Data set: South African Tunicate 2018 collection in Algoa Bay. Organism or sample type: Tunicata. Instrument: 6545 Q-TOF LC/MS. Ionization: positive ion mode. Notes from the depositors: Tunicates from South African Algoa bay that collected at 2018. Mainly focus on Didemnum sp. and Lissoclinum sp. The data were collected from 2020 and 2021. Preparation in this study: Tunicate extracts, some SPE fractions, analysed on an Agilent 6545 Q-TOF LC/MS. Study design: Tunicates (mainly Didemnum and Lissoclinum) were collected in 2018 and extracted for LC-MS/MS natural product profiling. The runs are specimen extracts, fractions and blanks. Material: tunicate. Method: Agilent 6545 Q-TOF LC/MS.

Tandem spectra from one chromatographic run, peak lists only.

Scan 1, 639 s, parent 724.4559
253.1949	100
461.3182	69
214.1236	58
652.4423	58
109.1010	55
517.3602	55
380.2586	52
368.2298	45
526.3751	44
592.4198	42
506.3895	36
577.3741	36
242.1935	34
415.2989	34
360.2792	34
263.1770	32
469.2870	31
343.2199	31
255.1765	30
565.3961	28
242.1539	21
652.5258	20

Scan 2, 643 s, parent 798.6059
798.6055	100
167.1094	3
781.5496	2
641.4751	1
796.0915	1

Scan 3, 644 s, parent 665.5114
665.5114	100
411.2561	15
371.2180	15
199.1475	14
359.2711	14
421.2827	13
293.1861	13
214.1289	12
250.1294	11
209.1290	10
147.1159	9
149.0939	9
109.1035	8
344.2413	8
253.1908	8
575.3686	8
353.2260	7
608.4333	7
173.1368	7
263.1833	6
198.1352	6
549.4067	6

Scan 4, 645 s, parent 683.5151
683.5101	100
175.1473	53
213.1600	42
119.0833	36
229.1554	33
177.1092	30
277.1943	25
187.1449	23
201.1652	19
531.3896	19
136.9683	18
144.0899	18
477.2944	18
268.2137	16
109.1131	15
284.2029	14
281.2265	14
568.3784	13
170.1051	12
199.1498	11
536.3599	11
249.1517	10

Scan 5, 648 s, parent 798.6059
798.6060	100
463.2546	2
753.4276	1
525.3753	1
676.3505	1

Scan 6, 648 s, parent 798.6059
798.6054	100
60.0545	6
263.1663	4
619.5451	3
178.1101	3
501.2876	2
545.3355	2
637.5591	2
475.3004	1
784.5834	1
271.1414	1
430.3516	1
498.3122	1

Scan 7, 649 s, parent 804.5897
804.5942	100
599.5350	19
661.3772	12
494.3026	8
623.5345	5
633.4651	5
773.4543	5
394.2339	5
774.7253	2

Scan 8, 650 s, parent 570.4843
570.4893	100
89.0594	23

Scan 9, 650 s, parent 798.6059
798.6064	100
147.1167	7
525.3561	7
184.0720	5
641.4776	4
185.0744	3
524.3434	2
663.3214	2
741.4095	2
756.6195	2
613.5956	2
475.2745	2
716.5688	1
593.5433	1
213.1658	1

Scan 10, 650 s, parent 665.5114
665.5085	100
305.2224	25
341.3043	24
453.3666	18
311.2959	16
629.5285	15
353.1449	13
356.2403	10
535.2933	7
175.1453	7
567.4305	7
292.2162	6
607.4136	5
363.2965	4
355.2388	4
640.3410	3
353.1841	1

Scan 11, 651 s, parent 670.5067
242.1957	100
216.1775	75
558.5261	72
415.3181	61
581.3071	31
155.1049	24
147.1217	12

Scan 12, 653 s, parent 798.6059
798.6035	100
226.1512	15
543.3229	11
554.2067	6
531.3889	4
99.0919	4
745.5450	4
716.4759	4
594.2460	4
399.2043	3
674.5443	2
487.2429	2
497.3120	2
528.3293	2
752.5038	2
173.1277	1

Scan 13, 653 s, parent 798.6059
798.6018	100
637.3278	35
107.0865	27
277.1377	24
184.0726	22
421.1819	22
72.0890	20
239.1263	17
491.3120	17
385.2462	16
185.0430	16
619.5407	11
735.3899	11
474.3053	10
488.3275	9
375.2321	8
57.0686	7
243.0793	6
497.1726	6
91.0399	6
263.1266	5
685.5181	4

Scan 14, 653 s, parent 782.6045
184.0733	100
782.6115	85
379.2239	28
111.1171	18
599.3411	16
669.4648	15
766.7025	9
754.3367	7
702.4625	7
244.0877	5
405.2246	3

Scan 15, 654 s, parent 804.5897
804.5912	100
86.0948	14
498.3222	14
97.0258	13
753.5321	12
314.2797	11
348.2826	11
600.5416	10
210.1462	9
192.1460	9
248.1380	8
621.5406	8
184.0773	7
539.2774	6
495.3457	5
146.9803	5
376.3167	5
96.0213	5
267.1781	5
317.2068	4
700.5020	3
603.5316	3

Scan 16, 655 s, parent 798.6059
798.6059	100
755.5728	14
658.5331	13
428.1876	13
421.1238	12
716.4293	11
546.4803	9
184.0724	8
741.5450	6

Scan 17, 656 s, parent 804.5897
804.5942	100
348.2863	12
113.0212	8
185.0403	7
187.1471	6
293.2298	6
284.2620	5
129.0533	5
642.5599	4
625.7249	3
69.0682	3
57.0318	2
746.5142	2
618.8063	2
605.5472	2
494.3176	2

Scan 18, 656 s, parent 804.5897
804.5977	100
185.0380	83
113.0210	72
125.0423	39
65.0381	38
469.3238	33
348.2836	31
172.1211	31
129.1087	29
350.2973	26
109.0992	23
555.3528	22
429.3464	21
446.3618	20
202.0442	19
523.3022	17
184.0725	17
788.5808	17
80.0579	16
112.0122	14
478.3162	12
464.3195	11

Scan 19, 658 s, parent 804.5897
804.5925	100
712.5934	7
522.3396	6
351.2296	5
125.0470	4
507.4065	4
508.3300	3
423.2516	3
185.0402	3
198.0816	3
184.0713	2
661.5146	2
544.3684	2
477.4285	2
745.5112	1
787.5745	1
377.3018	1
504.1232	1
681.1306	1

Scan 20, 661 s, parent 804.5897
804.5938	100
438.2870	12
481.3862	7
651.4690	6
86.0965	6
569.4225	2
721.4048	2

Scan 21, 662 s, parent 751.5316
751.5315	100
85.0651	7
513.5025	6
499.3141	3
253.2525	3
572.5331	2
581.6401	2
265.2504	1
424.2602	1

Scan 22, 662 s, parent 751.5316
751.5363	100
497.3074	82
55.0194	41
313.2706	36
262.1431	33
631.4381	25
251.1808	23
113.0584	22
277.2636	22
357.1678	22
296.1865	21
674.5083	15
203.0523	13
93.0683	13
380.3141	12
495.2846	11
496.3037	10
400.2566	9
177.1608	9
121.0994	8
171.0668	8
498.3207	8

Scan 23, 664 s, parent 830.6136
830.6060	100
264.1830	19
413.2904	18
521.3922	15
815.6033	9
301.2138	8
771.5220	8
521.4586	1

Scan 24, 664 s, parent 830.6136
830.6024	100
153.0504	32
57.0696	18
71.0500	14
226.1348	13
531.4003	12
789.4285	12
339.1364	12
411.2325	11
549.2517	10
219.1699	9
371.1879	9
768.5458	7
816.6175	6
696.3441	6
542.2379	6
414.1957	6
399.2172	5
803.5900	4
475.3749	4
630.5219	3

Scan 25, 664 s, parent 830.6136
86.0947	100
701.5689	69
107.0837	41
460.2736	21
776.3542	15
308.2287	5
729.5665	5

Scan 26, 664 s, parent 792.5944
792.5944	100
429.2230	12
339.2342	8
760.5726	7
466.2056	5
265.1431	5
736.5113	4
151.0550	3
599.4760	1
475.3297	1

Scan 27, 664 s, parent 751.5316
751.5289	100
574.5446	7
133.0822	5
679.1278	4
313.2664	4
498.3039	3
495.2916	3
219.2113	2
723.4906	2
340.2932	2
707.2329	2
550.3762	2
572.5411	1

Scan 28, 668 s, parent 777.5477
777.5487	100
409.2287	17
399.2506	17
731.5296	10
744.5806	8
743.5821	6
496.2963	5
495.2947	4
313.2765	3
689.5090	3
745.5716	1
588.5326	1

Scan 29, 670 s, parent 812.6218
812.6249	100
184.0728	9
117.0686	8
109.1033	8
227.1268	8
59.0492	5
630.5388	4
717.5446	4
571.4938	2
755.5070	1
795.6130	1

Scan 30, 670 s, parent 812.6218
812.6221	100
184.0693	32
502.3304	26
531.3356	26
488.3130	25
82.0649	24
530.3284	22
634.5599	20
558.4170	10
514.3564	9
189.1230	7
678.4899	7
796.6379	3

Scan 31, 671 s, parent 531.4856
531.4882	100
265.1959	32
141.1274	27
135.1180	13
123.1154	10

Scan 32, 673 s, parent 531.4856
531.4859	100
171.1126	25
349.1791	23
472.3774	16

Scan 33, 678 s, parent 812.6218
812.6229	100
237.1079	7
161.1309	5
184.0724	5
500.3868	4
479.3816	4
502.3367	3
504.3348	3
796.5317	2
799.1339	2
193.1538	2
794.6019	1

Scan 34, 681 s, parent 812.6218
812.6201	100
184.0709	9
447.3360	6
256.2325	5
183.0977	5
652.5673	4
632.5481	3
474.2903	2
319.2025	2
501.3178	2
324.0512	2
132.1002	1
633.5540	1
123.0769	1
632.4628	1
755.4681	1

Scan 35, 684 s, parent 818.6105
818.6099	100
184.0736	23
124.0200	20
155.1035	18
575.4577	9
517.4276	6
728.5626	2
615.2494	1

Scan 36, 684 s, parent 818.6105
818.6105	100
377.1354	13
89.0596	10
494.3032	8
146.9830	7
388.2812	7
657.5591	6
518.3221	6
83.0506	5
583.3699	5
325.2121	5
759.5281	4
184.0731	4
658.5626	4
377.2693	4
143.1200	3
785.5490	2
801.5861	2
209.1278	1

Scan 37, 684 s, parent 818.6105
818.6068	100
86.0948	35
69.0708	33
185.0402	33
184.0726	28
347.1358	25
390.3334	25
119.0872	24
362.3029	24
404.3454	22
483.2871	17
494.3038	15
125.0009	12
81.0308	9
81.0716	8
319.1489	7
675.5238	5
802.6219	5
84.0291	4
522.1335	3

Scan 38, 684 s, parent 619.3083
619.3141	100
431.1839	46
123.0426	45
251.1751	41
177.1636	35
171.1156	23
197.0759	22
186.0637	20
499.3526	19
337.2526	17
539.3535	17
183.1161	15
515.3576	13

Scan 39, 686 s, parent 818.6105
818.6099	100
390.3342	37
95.0107	27
391.3398	18
185.0412	17
82.0382	16
66.0076	13
113.0203	13
622.4211	12
494.3072	11
66.0313	11
656.5606	11
157.0484	11
112.0102	10
150.0942	10
348.2833	9
619.3415	8
96.0143	8
125.0009	8
86.0960	7
623.4300	7
342.1162	6

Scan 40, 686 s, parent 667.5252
667.5278	100
311.2937	26
359.2571	16
355.2210	15
226.1517	11
312.2947	8
560.2180	8
357.2467	7
503.3672	7
559.4542	4
311.3296	1

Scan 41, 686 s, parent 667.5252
312.2942	100
615.4424	92
239.1783	87
667.5269	82
412.2135	53
171.9870	33
273.1467	32
491.3456	22
611.4803	19
472.2326	10
368.1765	9
415.2541	7

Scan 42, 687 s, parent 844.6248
844.6307	100
351.2086	21
672.5847	16
379.1876	12
616.4262	8
675.5014	7
807.5962	5
727.5124	4
745.4582	2

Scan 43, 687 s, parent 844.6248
844.6278	100
661.5528	22
421.2170	20
196.1019	16
479.2301	16
186.0724	13
204.0439	10
662.5591	9
777.5715	6
789.5847	6
767.5554	5
489.3853	4
416.3610	4

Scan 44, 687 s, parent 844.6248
185.1308	100
416.3517	93
91.0526	61
468.3756	59
57.0713	46
185.0378	45
555.4888	39
494.2532	34
81.0695	31
683.5700	18
709.3235	16
450.2715	14
709.3756	11
495.3069	10
682.5736	9
560.3340	8

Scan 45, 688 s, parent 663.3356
663.3358	100
617.3643	33

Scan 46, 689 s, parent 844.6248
844.6230	100
716.5425	33
809.6335	19
631.4826	18
119.0866	15
709.3131	10
709.3856	7
500.4154	3

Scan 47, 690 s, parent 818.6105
818.6098	100
84.0175	2
774.6312	1
763.4898	1
309.2056	1
177.1658	1
380.2209	1
567.4635	1

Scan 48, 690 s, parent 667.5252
667.5278	100
355.2248	22
495.4221	17
283.2595	12
422.2523	11
356.2273	7
358.2510	6
397.1508	3

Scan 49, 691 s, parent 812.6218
812.6232	100
84.0890	12
186.0771	11
661.4594	6
184.0725	6
273.1475	6
426.3689	6
507.4138	3
543.3994	2

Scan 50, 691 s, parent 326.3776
326.3768	100
300.0845	14

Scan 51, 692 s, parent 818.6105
818.6128	100
494.3098	34
461.2810	26
113.0184	21
537.3414	21
390.3250	21
185.0462	21
623.4329	20
622.4211	19
96.0169	18
222.1153	17
752.3922	16
112.0118	16
111.0462	15
519.2880	14
549.3935	14
202.0484	13
552.3926	12
364.3368	11
97.1000	11
203.0530	11
495.3075	7

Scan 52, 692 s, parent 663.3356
663.3329	100
399.3847	25
311.2894	20
73.0292	18
355.2064	11
496.2732	10
551.3304	6
552.3383	6
99.0412	2
149.1307	2

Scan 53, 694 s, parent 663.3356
663.3337	100
57.0335	22
327.0720	10
543.3790	9
605.5356	9
380.1694	9
355.2245	7
283.1737	6
608.3905	5
311.2990	5
394.2683	5
609.4097	4
617.3089	4
407.2838	3
645.4781	2
57.0555	1

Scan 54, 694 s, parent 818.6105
818.6115	100
201.1622	7
452.2354	6
501.3520	6
184.0725	6
775.6573	5
537.3193	5
449.2874	4
74.0961	3
275.1498	3
759.5091	2
601.5098	2
263.2372	2
454.3692	2
381.2469	2
722.4318	1
816.6332	1

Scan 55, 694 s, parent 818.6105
818.6094	100
789.9980	16
84.0191	13
98.0961	13
308.1871	13
131.0719	12
184.0353	8
656.5424	8
317.3204	8
477.3148	7
751.3723	6
563.3490	6
184.0744	6
146.9796	6
605.3857	6
461.2881	5
580.5776	5
89.0568	5
478.3829	4
415.2450	4
413.2949	3
549.4797	3

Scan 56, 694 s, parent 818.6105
818.6155	100
112.0135	59
71.0846	55
197.1300	41
121.0997	37
67.0529	36
367.3411	34
185.0405	32
80.0572	30
184.0724	30
57.0711	29
370.1473	28
460.3732	26
404.3505	26
494.3026	25
657.5574	21
676.6321	19
96.0177	18
344.1842	18
391.3278	16
506.3582	15
623.4250	13

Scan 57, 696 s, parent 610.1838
355.0694	100
356.0698	46
357.0658	34
221.0828	31
281.0485	17
147.0649	16
222.0878	15
349.2116	15
136.1187	15
153.1253	14
282.0505	14
400.9820	12
224.0901	11
417.0364	11
177.1096	8
489.0475	8
610.1869	7
266.9978	7
274.1920	6
187.1440	6
271.1636	5
357.3366	5

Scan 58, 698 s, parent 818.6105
818.6129	100
390.3316	11
229.1552	9
442.7088	9
213.1235	8
124.9967	8
600.5048	8
372.3035	7
185.0735	7
534.3937	6
804.1812	4
162.0625	3
594.4740	2
783.6493	2
751.3824	2
762.4904	2
711.5362	1
563.5600	1

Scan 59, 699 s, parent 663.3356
663.3348	100
57.0718	14
381.3352	11
207.0989	10
552.3266	9
284.2685	7
149.0967	7
619.3380	6
318.1790	6
495.2649	5
365.3159	3
361.2764	2
647.1376	2
149.1099	1
311.2962	1

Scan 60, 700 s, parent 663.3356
663.3336	100
179.1418	67
311.2932	66
394.2897	65
551.3223	55
277.2131	43
325.1749	41
495.2607	40
125.1285	39
111.1156	33
543.3803	33
211.1484	24
477.3222	23
240.0922	21
239.0839	9
584.3941	8
